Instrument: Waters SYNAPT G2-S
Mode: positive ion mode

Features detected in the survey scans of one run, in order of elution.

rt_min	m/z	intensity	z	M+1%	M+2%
0.38	288.862	2.8e2	-	-	-
0.51	273.855	1.3e2	-	-	-
0.71	185.959	2.1e3	-	-	-
0.85	200.974	1.8e3	-	-	-
0.85	337.034	2.7e2	-	-	-
0.91	291.069	3.6e3	-	-	-
0.91	279.093	1.8e3	-	-	-
0.91	338.049	5.2e2	-	-	-
0.99	135.003	2.0e3	-	-	-
0.99	258.980	1.6e3	-	-	-
0.99	131.930	1.4e3	-	-	-
0.99	132.987	1.3e3	-	-	-
0.99	154.968	1.3e3	-	-	-
0.99	133.929	1.0e3	-	-	-
0.99	382.018	9.8e2	-	-	-
0.99	316.994	3.6e2	-	-	-
1.05	219.018	3.6e3	-	-	-
1.05	110.976	3.6e3	-	-	-
1.05	393.982	3.5e3	-	-	-
1.05	173.013	3.1e3	-	-	-
1.05	136.014	3.0e3	-	-	-
1.05	177.992	2.9e3	-	-	-
1.05	136.931	2.6e3	-	-	-
1.05	130.967	2.3e3	-	-	-
1.05	432.010	2.3e3	-	-	-
1.05	173.961	2.1e3	-	-	-
1.05	110.035	1.9e3	-	-	-
1.05	112.956	1.8e3	-	-	-
1.05	278.572	1.8e3	2	17	-
1.05	375.053	1.7e3	-	-	-
1.05	233.982	1.6e3	-	-	-
1.05	100.991	1.5e3	-	-	-
1.05	223.937	1.5e3	-	-	-
1.05	174.992	1.3e3	-	-	-
1.05	201.007	1.3e3	-	-	-
1.05	193.930	1.3e3	-	-	-
1.05	353.013	1.1e3	-	-	-
1.05	245.982	1.1e3	-	-	-
1.05	101.977	1.1e3	-	-	-
1.05	247.056	1.0e3	-	-	-
